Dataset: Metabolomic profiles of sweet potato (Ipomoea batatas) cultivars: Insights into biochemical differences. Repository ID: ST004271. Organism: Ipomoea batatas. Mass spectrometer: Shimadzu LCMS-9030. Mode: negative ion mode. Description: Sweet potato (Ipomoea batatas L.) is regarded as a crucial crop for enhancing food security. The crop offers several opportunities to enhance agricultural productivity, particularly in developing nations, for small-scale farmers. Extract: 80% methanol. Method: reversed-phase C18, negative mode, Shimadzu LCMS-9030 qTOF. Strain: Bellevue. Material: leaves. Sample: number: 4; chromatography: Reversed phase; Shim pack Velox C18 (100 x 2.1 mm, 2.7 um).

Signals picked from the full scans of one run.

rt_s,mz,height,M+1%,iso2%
455,408.225,1.6e3,-,-
455,445.146,1.2e3,-,-
455,625.276,9.1e2,-,-
455,445.192,2.0e3,-,-
455,501.225,9.6e2,-,-
455,445.636,1.0e3,-,-
455,544.217,8.6e2,-,-
455,556.130,1.8e3,-,-
455,327.183,1.5e3,-,-
455,408.162,1.3e3,43,-
455,446.325,1.2e3,-,-
456,503.196,1.7e3,-,-
456,555.934,1.5e3,-,-
456,557.395,1.3e3,-,-
456,581.211,3.2e3,-,-
456,556.151,2.3e3,-,-
456,445.813,2.3e3,-,-
456,446.075,2.3e3,-,-
456,556.208,2.1e3,-,-
456,134.894,1.9e3,-,-
456,445.605,1.6e3,-,-
456,447.547,1.2e3,-,-
456,565.195,1.1e3,-,-
456,607.257,8.6e2,-,-
456,642.397,2.5e3,45,-
456,649.199,1.4e3,-,-
456,515.230,1.3e3,-,-
456,278.166,1.1e3,-,-
456,445.766,2.5e3,-,-
456,528.159,1.6e3,-,-
456,556.178,1.5e3,-,-
456,482.413,1.1e3,-,-
456,429.161,8.9e2,-,-
457,445.885,3.0e3,-,-
457,427.165,1.8e3,-,-
457,279.233,2.3e3,29,-
457,445.152,1.3e3,-,-
457,445.806,1.3e3,-,-
457,582.215,1.1e3,-,-
457,445.710,2.0e3,-,-
